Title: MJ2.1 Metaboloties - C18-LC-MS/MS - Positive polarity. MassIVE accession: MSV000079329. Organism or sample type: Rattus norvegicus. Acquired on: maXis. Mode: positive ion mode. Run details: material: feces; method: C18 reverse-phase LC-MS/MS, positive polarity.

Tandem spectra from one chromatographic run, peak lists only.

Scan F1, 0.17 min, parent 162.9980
[139.9822,100]
[116.9662,39]
[84.9598,35]
[80.9452,17]
[102.9704,9]
[140.0303,7]
[98.9554,5]
[120.9809,5]
[140.9829,5]
[143.9971,3]

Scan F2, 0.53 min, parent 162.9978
[139.9822,100]
[84.9598,54]
[116.9662,43]
[80.9452,16]
[140.0299,13]
[102.9704,11]
[120.9809,6]
[143.9970,5]
[105.0334,5]
[140.9827,5]

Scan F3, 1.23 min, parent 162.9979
[139.9822,100]
[84.9598,44]
[116.9663,39]
[80.9452,14]
[102.9705,11]
[140.0297,10]
[120.9811,6]
[140.9819,6]
[98.9556,5]
[105.0337,5]

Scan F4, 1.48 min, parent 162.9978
[139.9822,100]
[116.9662,41]
[84.9598,40]
[80.9452,16]
[140.0300,13]
[102.9702,10]
[120.9810,6]
[140.9817,6]
[98.9556,5]
[105.0337,5]

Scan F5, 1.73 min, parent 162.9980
[139.9823,100]
[116.9663,41]
[84.9599,34]
[80.9453,14]
[140.0299,12]
[102.9703,11]
[140.9821,7]
[98.9556,5]
[120.9808,4]
[105.0338,3]

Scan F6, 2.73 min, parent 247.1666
[124.0871,100]
[125.0907,3]

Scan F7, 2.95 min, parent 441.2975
[441.2971,100]
[90.9766,31]
[304.2699,8]
[437.6891,8]
[158.9650,8]
[61.0718,6]

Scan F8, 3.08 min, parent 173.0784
[173.0786,100]
[91.9284,12]

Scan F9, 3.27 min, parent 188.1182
[123.9644,100]
[146.9805,23]
[188.1185,12]
[64.9277,9]
[105.9538,9]
[106.9045,6]

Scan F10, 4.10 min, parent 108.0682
[108.0692,100]
[67.0421,23]
[68.0496,19]
[72.8916,11]
[59.0103,9]

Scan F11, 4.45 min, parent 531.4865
[531.4872,100]
[90.9769,17]
[226.9525,11]
[158.9641,6]
[411.8608,6]
[280.3056,6]
[411.9140,5]
[513.2178,5]
[102.0337,4]

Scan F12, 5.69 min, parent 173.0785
[173.0787,100]
[90.9769,3]

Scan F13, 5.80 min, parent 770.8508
[226.9518,100]
[158.9643,52]
[90.9767,48]
[362.9267,15]
[430.9135,6]
[294.9395,4]
[227.9550,2]

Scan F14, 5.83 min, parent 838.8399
[226.9518,100]
[158.9646,51]
[90.9768,43]
[362.9264,23]
[430.9159,19]
[73.0291,3]
[200.1343,2]
[216.9239,2]
[270.7131,2]

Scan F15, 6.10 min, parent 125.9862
[84.9599,100]
[67.9353,28]
[102.9704,23]
[103.9561,12]
[85.9456,12]
[120.9810,10]
[83.0131,9]
[121.9667,7]
[56.9653,6]
[118.9435,6]

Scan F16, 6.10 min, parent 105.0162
[60.9582,100]
[81.0145,66]
[64.9277,42]
[64.0163,39]
[90.0197,37]
[58.0656,29]
[62.9295,25]
[67.9352,17]
[72.0095,15]
[64.9552,5]

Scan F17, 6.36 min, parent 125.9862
[84.9598,100]
[102.9703,24]
[67.9352,19]
[120.9809,12]
[56.9653,8]
[85.9455,8]
[103.9560,7]
[102.9482,4]
[118.9431,4]
[83.0130,4]

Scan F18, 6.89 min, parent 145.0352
[84.9599,100]
[122.0194,51]
[121.9663,32]
[102.9704,26]
[120.9810,12]
[62.9295,5]
[97.0077,3]
[56.9654,3]
[103.9557,3]
[85.9633,3]

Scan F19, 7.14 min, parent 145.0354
[84.9599,100]
[122.0194,44]
[102.9704,26]
[121.9663,12]
[120.9810,12]
[85.9633,3]
[56.9653,3]
[97.0077,3]

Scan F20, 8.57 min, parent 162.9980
[139.9822,100]
[84.9598,53]
[116.9662,36]
[140.0298,18]
[80.9452,15]
[102.9703,11]
[120.9808,6]
[140.9818,6]
[138.9861,4]
[105.0338,4]

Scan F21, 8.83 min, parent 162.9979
[139.9822,100]
[84.9598,59]
[116.9662,40]
[140.0299,18]
[102.9704,16]
[80.9453,14]
[140.9822,6]
[105.0333,6]
[143.9966,5]
[120.9809,5]

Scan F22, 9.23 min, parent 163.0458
[139.9822,100]
[84.9599,43]
[116.9662,40]
[140.0299,16]
[80.9452,15]
[102.9703,12]
[163.0459,9]
[120.9808,7]
[98.9557,6]
[140.9822,5]
